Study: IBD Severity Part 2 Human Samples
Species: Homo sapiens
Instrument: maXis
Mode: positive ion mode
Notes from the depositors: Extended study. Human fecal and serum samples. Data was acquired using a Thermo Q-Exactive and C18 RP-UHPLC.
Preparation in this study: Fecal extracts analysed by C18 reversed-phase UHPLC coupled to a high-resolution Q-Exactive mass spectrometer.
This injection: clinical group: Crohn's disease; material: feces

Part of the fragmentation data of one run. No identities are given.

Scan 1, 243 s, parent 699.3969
87.043 21
89.061 41
133.086 98
177.112 65
239.151 16
283.173 15
327.199 17
393.211 17
415.252 15
644.007 45
696.368 100
696.868 42
697.366 21
697.870 17

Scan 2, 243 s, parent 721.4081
89.059 13
133.085 27
221.137 12
331.177 12
349.193 12
622.034 15
674.345 11
677.896 10
710.392 15
710.917 10
718.386 100
718.887 78
719.388 36
719.891 25

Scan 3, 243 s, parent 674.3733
89.062 27
131.073 18
133.086 100
177.112 27
221.140 20
243.124 17
287.150 27
349.182 23
393.207 26
437.239 23
481.266 28
525.291 24
666.369 33
666.871 24

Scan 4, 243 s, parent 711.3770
89.060 38
133.086 55
177.114 14
221.142 11
305.156 18
349.181 13
393.207 15
525.283 11
677.363 100
677.864 97
678.371 34
685.345 54
685.846 59
686.353 26

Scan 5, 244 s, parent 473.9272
133.084 46
159.109 50
175.048 32
287.145 40
304.966 44
318.895 32
349.179 35
375.209 37
471.360 94
471.905 100
472.242 49
472.358 36

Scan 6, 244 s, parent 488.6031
393.219 17
401.438 18
474.102 24
477.230 22
486.584 100
486.918 68

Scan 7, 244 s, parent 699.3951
89.060 31
133.087 49
177.113 20
283.176 7
305.155 7
331.175 7
459.278 6
569.317 6
644.011 29
688.893 9
696.368 100
696.871 94
697.373 42
697.874 22

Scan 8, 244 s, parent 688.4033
89.060 60
133.086 100
137.061 18
177.111 47
243.126 16
261.133 22
305.158 28
331.172 16
349.187 32
393.207 26
437.241 25
481.261 21
569.310 21
685.356 18

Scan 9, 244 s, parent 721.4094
89.060 99
133.086 100
155.070 19
177.112 61
221.141 19
239.151 16
283.179 25
327.205 20
331.176 22
371.222 26
419.222 17
718.385 83
718.887 87
719.384 48

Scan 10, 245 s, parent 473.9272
133.084 35
155.018 20
301.126 21
303.178 21
309.163 27
346.111 30
349.183 39
352.929 20
374.193 20
379.912 23
437.232 69
471.353 35
471.909 93
472.242 100

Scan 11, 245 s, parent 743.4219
89.060 36
133.085 61
177.116 28
221.137 28
327.199 17
371.230 17
503.282 16
622.022 15
644.018 47
696.847 23
732.405 19
740.396 100
740.895 92
741.399 41

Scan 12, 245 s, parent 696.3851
87.044 34
89.061 28
133.086 100
134.090 28
137.059 17
177.114 33
221.136 22
261.129 25
419.230 16
459.286 16
503.254 18
569.316 28
688.391 58
688.897 18
